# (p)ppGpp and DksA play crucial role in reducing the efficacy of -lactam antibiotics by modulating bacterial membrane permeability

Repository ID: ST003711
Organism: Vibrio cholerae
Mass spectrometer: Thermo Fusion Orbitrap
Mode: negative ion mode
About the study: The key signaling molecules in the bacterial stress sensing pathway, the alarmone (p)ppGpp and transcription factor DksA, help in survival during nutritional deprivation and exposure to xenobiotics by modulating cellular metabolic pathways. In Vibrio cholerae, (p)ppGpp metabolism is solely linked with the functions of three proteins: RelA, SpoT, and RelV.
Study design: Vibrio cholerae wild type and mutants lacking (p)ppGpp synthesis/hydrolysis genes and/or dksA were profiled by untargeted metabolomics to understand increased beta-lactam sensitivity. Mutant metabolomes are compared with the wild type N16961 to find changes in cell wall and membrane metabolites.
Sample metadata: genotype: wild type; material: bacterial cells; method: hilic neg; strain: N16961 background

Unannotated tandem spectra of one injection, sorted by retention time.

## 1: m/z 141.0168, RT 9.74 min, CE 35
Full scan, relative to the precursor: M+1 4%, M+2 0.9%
Vs (over 70%): m/z 59.0135

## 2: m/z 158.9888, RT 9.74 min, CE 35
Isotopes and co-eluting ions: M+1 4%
Vs (over 70%): m/z 59.0135
W (up to 10%): m/z 61.0176

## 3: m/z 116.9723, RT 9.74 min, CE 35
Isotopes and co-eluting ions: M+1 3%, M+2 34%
Vs (over 70%): m/z 99.9253 59.0133
S (30 to 70%): m/z 73.0290 69.0016 50.9419

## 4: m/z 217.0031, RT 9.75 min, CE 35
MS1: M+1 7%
Vs (over 70%): m/z 59.0135
M (10 to 30%): m/z 174.9922
W (up to 10%): m/z 213.3580 194.5156 108.7980 86.4434 80.4816

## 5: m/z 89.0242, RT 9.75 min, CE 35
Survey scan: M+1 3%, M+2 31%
Vs (over 70%): m/z 89.0239 73.1321 67.3233 65.1695 63.1116 51.9623 51.7675 51.3772 50.6211
S (30 to 70%): m/z 61.0814

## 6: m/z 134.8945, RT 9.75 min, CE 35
Vs (over 70%): m/z 134.8941
S (30 to 70%): m/z 99.9253
M (10 to 30%): m/z 107.0359 70.9503 59.0133

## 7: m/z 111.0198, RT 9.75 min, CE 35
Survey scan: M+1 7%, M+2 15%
Vs (over 70%): m/z 111.0194
S (30 to 70%): m/z 108.0796 106.0104 88.9533 53.9537

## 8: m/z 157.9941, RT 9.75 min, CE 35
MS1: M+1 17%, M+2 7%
Vs (over 70%): m/z 59.0135
S (30 to 70%): m/z 60.0168

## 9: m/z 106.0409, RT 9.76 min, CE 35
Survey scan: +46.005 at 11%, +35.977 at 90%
Vs (over 70%): m/z 59.0135
M (10 to 30%): m/z 106.0408 65.0141 60.0167
W (up to 10%): m/z 70.9904

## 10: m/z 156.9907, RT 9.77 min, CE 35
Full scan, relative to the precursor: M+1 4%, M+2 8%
Vs (over 70%): m/z 59.0135

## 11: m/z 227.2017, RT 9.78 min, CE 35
Vs (over 70%): m/z 227.2012
S (30 to 70%): m/z 166.9831 59.0135
M (10 to 30%): m/z 148.9726
W (up to 10%): m/z 220.3314 210.1083 191.6790 167.9828 162.1311 145.8234 102.5809 94.1363 91.4731 71.6937 56.4926

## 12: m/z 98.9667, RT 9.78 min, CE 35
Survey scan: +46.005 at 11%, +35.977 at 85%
Vs (over 70%): m/z 60.9926
S (30 to 70%): m/z 59.0133
M (10 to 30%): m/z 95.7946 91.7775 87.8683 81.6530 69.6792 64.2220 63.3066 57.6809

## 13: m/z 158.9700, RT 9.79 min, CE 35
Vs (over 70%): m/z 59.0135

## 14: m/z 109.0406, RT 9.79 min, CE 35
Vs (over 70%): m/z 109.0401 67.0296
S (30 to 70%): m/z 98.1242 70.0182

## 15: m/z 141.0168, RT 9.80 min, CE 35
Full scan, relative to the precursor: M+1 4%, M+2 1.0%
Vs (over 70%): m/z 59.0135

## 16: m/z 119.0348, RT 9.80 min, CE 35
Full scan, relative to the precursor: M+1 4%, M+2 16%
Vs (over 70%): m/z 59.0135

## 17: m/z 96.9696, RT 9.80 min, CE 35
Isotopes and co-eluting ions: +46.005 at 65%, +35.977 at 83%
Vs (over 70%): m/z 78.9587
S (30 to 70%): m/z 60.9928
W (up to 10%): m/z 96.9691 91.0711 78.0311

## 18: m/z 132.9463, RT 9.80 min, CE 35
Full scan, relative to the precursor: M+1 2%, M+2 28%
Vs (over 70%): m/z 59.0135
S (30 to 70%): m/z 115.0031 71.0134
M (10 to 30%): m/z 127.0520

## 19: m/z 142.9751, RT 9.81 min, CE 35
Vs (over 70%): m/z 59.0135
W (up to 10%): m/z 80.9165

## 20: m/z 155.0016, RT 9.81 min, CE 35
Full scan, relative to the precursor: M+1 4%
Vs (over 70%): m/z 59.0135

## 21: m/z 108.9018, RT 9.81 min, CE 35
Vs (over 70%): m/z 93.8966 86.1750 81.7528 59.2796 57.6299

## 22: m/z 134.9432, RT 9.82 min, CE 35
Vs (over 70%): m/z 99.9251 59.0134
S (30 to 70%): m/z 103.0966 88.9110 88.1101

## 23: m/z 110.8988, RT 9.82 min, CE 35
Vs (over 70%): m/z 104.6339 85.0189 83.4424 65.5952

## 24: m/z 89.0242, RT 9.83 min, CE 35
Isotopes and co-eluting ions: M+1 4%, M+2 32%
Vs (over 70%): m/z 89.0238
S (30 to 70%): m/z 83.7187 82.3253 76.7418 67.7321 61.6224 61.2703 57.6358 57.1229 55.2238

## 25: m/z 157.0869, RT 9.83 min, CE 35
Vs (over 70%): m/z 59.0135

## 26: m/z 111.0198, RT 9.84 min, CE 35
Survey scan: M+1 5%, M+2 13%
Vs (over 70%): m/z 111.0193
S (30 to 70%): m/z 75.9194 71.3477 51.5762

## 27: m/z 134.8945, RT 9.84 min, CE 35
Vs (over 70%): m/z 134.8943
S (30 to 70%): m/z 99.9250 59.0134
M (10 to 30%): m/z 107.0360 50.9375

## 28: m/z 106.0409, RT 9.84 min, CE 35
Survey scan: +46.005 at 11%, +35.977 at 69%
Vs (over 70%): m/z 59.0135
M (10 to 30%): m/z 81.2393 65.0140 60.0167 53.2966
W (up to 10%): m/z 96.5092 95.5604 72.4744 68.5344 63.2454 61.5533 60.1839 57.8232 53.3537

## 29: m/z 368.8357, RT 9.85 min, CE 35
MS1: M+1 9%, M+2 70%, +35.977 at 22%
Vs (over 70%): m/z 132.9457
S (30 to 70%): m/z 360.1548 220.8692 176.2037 68.9202 68.0823 62.0111 59.0134

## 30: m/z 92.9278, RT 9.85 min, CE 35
Vs (over 70%): m/z 65.9981 65.0140 59.0134
S (30 to 70%): m/z 64.0063 60.9869

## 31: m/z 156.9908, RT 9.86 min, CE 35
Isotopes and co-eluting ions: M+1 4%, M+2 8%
Vs (over 70%): m/z 59.0135

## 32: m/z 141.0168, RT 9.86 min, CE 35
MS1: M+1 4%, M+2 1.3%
Vs (over 70%): m/z 59.0135

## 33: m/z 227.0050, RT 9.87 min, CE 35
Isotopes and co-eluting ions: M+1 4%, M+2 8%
Vs (over 70%): m/z 59.0135
M (10 to 30%): m/z 166.9833 148.9727
W (up to 10%): m/z 96.8937

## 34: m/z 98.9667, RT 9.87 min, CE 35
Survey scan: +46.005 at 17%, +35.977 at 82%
Vs (over 70%): m/z 60.9926
S (30 to 70%): m/z 59.0135
M (10 to 30%): m/z 90.5393 87.4091 71.9991 71.8576 71.3319 59.8572 52.6773

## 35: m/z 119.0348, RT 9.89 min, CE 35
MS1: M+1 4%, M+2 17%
Vs (over 70%): m/z 59.0135

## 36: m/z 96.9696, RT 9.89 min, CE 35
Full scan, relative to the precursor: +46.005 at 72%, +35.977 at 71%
Vs (over 70%): m/z 78.9587
S (30 to 70%): m/z 60.9928
W (up to 10%): m/z 96.9691 70.0747

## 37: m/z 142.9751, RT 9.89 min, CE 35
Vs (over 70%): m/z 59.0135

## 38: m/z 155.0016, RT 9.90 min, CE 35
Vs (over 70%): m/z 59.0135

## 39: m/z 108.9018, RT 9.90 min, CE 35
Vs (over 70%): m/z 67.0297
S (30 to 70%): m/z 94.0984 91.1076

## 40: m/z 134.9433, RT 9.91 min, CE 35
Vs (over 70%): m/z 99.9252 59.0134
S (30 to 70%): m/z 112.0802 82.9812 65.0141 64.8910 61.0376

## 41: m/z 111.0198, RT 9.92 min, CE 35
Vs (over 70%): m/z 83.3192 83.2989 77.5334 63.7840 60.7724 59.0029 55.9064 54.9762 51.4234

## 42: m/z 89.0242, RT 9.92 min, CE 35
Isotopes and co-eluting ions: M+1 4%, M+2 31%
Vs (over 70%): m/z 89.0238
S (30 to 70%): m/z 76.0490 67.2461 60.3923 58.4875 57.1289 55.8987 51.6685

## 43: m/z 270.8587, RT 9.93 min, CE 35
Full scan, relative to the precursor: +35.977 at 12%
Vs (over 70%): m/z 262.8527 59.0134
S (30 to 70%): m/z 56.0700 55.0634

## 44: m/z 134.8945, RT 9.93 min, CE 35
Vs (over 70%): m/z 134.8943
S (30 to 70%): m/z 99.9252 59.0134
M (10 to 30%): m/z 57.9561

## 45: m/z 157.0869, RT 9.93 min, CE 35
Vs (over 70%): m/z 59.0135

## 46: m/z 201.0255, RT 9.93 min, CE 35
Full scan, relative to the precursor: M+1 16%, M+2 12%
Vs (over 70%): m/z 59.0135
M (10 to 30%): m/z 154.6924 149.8377 114.6941 57.7702 57.1909 56.7162

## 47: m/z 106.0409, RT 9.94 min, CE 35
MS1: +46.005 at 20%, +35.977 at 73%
Vs (over 70%): m/z 59.0135
M (10 to 30%): m/z 65.0140 60.0167
W (up to 10%): m/z 103.8865

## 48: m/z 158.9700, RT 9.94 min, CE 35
Vs (over 70%): m/z 59.0135
W (up to 10%): m/z 61.0176 60.0166

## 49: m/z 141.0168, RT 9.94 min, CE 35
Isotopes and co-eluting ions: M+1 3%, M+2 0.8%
Vs (over 70%): m/z 59.0135

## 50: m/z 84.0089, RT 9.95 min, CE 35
Vs (over 70%): m/z 77.0824 76.0858 61.0426 53.0666

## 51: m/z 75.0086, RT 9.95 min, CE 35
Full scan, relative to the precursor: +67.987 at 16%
Vs (over 70%): m/z 75.0082
S (30 to 70%): m/z 65.9987 65.5763 65.1902 53.7536

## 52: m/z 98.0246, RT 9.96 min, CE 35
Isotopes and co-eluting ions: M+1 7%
Vs (over 70%): m/z 92.9813 80.0402 78.9586 60.9925 51.0455

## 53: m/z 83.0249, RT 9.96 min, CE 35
Vs (over 70%): m/z 83.0247
S (30 to 70%): m/z 62.4744

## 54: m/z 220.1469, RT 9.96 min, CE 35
Vs (over 70%): m/z 220.1463
S (30 to 70%): m/z 167.1334 166.9827 59.0135

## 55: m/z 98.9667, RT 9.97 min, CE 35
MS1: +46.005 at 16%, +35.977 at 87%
Vs (over 70%): m/z 60.9927
S (30 to 70%): m/z 59.0133
M (10 to 30%): m/z 63.9470 58.0427 50.9012

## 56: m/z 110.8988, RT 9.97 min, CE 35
Vs (over 70%): m/z 97.2420 92.2685 81.8289 76.1810 73.1783
S (30 to 70%): m/z 53.4423

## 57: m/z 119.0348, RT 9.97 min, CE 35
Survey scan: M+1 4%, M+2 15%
Vs (over 70%): m/z 59.0135

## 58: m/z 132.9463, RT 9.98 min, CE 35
Vs (over 70%): m/z 59.0135
S (30 to 70%): m/z 115.0033 71.0133
M (10 to 30%): m/z 72.9926

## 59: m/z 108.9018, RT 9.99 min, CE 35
Vs (over 70%): m/z 69.3554 67.0297
S (30 to 70%): m/z 85.0901 83.3112 76.2666 73.6816 65.8417 54.6737

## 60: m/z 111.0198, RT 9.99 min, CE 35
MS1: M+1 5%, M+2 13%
Vs (over 70%): m/z 111.0194
S (30 to 70%): m/z 95.6342 87.6618 82.8664 82.1134 72.1943 71.6327 66.2429
